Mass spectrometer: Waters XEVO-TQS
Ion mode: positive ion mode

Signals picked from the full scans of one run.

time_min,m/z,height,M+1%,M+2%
3.83,218.857,2.6e6,-,-
3.83,171.021,2.5e6,-,-
3.83,112.680,2.4e6,-,-
3.83,133.878,2.3e6,-,-
3.83,155.780,2.1e6,-,-
3.84,148.735,4.0e6,-,-
3.84,156.676,3.2e6,-,-
3.84,120.941,3.0e6,-,-
3.84,88.344,2.9e6,-,-
3.84,120.813,2.8e6,-,-
3.84,131.893,2.8e6,-,-
3.84,105.956,1.9e6,-,-
3.86,99.359,3.1e6,-,-
3.86,98.270,3.1e6,-,-
3.86,131.829,2.5e6,-,-
3.86,138.553,2.3e6,-,-
3.86,99.807,2.3e6,-,-
3.86,113.256,2.2e6,-,-
3.86,113.000,2.0e6,-,-
3.86,103.970,2.0e6,-,-
3.86,161.543,1.8e6,-,-
3.88,141.243,3.9e6,-,-
3.88,99.999,3.5e6,-,-
3.88,145.213,3.4e6,-,-
3.88,121.198,3.2e6,-,-
3.88,85.269,3.0e6,-,-
3.88,156.100,2.6e6,-,-
3.88,155.908,2.5e6,-,-
3.88,129.971,2.4e6,-,-
3.89,60.548,2.9e6,-,-
3.89,157.317,2.2e6,-,-
3.89,183.252,2.2e6,-,-
3.89,156.420,2.0e6,-,-
3.89,155.972,1.9e6,-,-
3.89,131.188,1.7e6,-,-
3.91,132.021,3.2e6,-,-
3.91,129.779,2.5e6,-,-
3.93,139.129,2.4e6,-,-
3.93,161.479,2.4e6,-,-
3.93,103.842,2.1e6,-,-
3.94,144.637,3.0e6,-,-
3.94,165.898,2.6e6,-,-
3.94,104.098,2.1e6,-,-
3.94,75.150,2.1e6,-,-
3.96,139.193,4.0e6,-,-
3.96,87.895,3.9e6,-,-
3.96,73.485,3.1e6,-,-
3.96,182.868,2.6e6,-,-
3.96,177.425,2.5e6,-,-
3.96,100.256,2.3e6,-,-
3.96,60.484,2.3e6,-,-
3.96,87.639,2.2e6,-,-
3.98,87.703,3.7e6,-,-
3.98,159.366,3.6e6,-,-
3.98,74.382,3.1e6,-,-
3.98,112.808,3.0e6,-,-
3.98,56.257,2.8e6,-,-
3.98,116.266,1.9e6,-,-
3.99,131.700,3.8e6,-,-
3.99,176.592,2.9e6,-,-
3.99,100.064,2.6e6,-,-
4.01,138.937,3.0e6,-,-
4.01,131.829,2.9e6,-,-
4.01,142.395,2.7e6,-,-
4.01,198.686,2.6e6,-,-
4.01,138.681,2.5e6,-,-
4.01,120.877,2.4e6,-,-
4.01,219.049,2.2e6,-,-
4.03,140.986,3.1e6,-,-
4.03,55.745,3.0e6,-,-
4.03,217.128,2.5e6,-,-
4.03,141.307,2.3e6,-,-
4.04,185.046,2.7e6,-,-
4.06,191.834,3.5e6,-,-
4.06,96.989,3.1e6,-,-
4.06,88.087,2.8e6,-,-
4.06,198.622,2.6e6,-,-
4.06,183.060,2.3e6,-,-
4.06,120.941,2.1e6,-,-
4.08,192.090,4.3e6,-,-
4.08,192.282,3.8e6,-,-
4.08,115.626,3.6e6,-,-
4.08,191.770,3.2e6,-,-
4.08,191.898,2.9e6,-,-
4.08,104.226,2.8e6,-,-
4.08,132.277,2.6e6,-,-
4.08,130.099,2.4e6,-,-
4.08,166.730,2.2e6,-,-
4.08,131.060,2.2e6,-,-
4.08,184.981,2.1e6,-,-
4.09,167.051,2.8e6,-,-
4.09,140.602,2.7e6,-,-
4.09,97.246,2.3e6,-,-
4.11,144.124,4.0e6,-,-
4.11,144.188,3.5e6,-,-
4.11,97.182,2.8e6,-,-
4.11,157.253,2.7e6,-,-
4.11,115.498,2.3e6,-,-
4.11,120.813,2.2e6,-,-
4.11,118.508,2.2e6,-,-
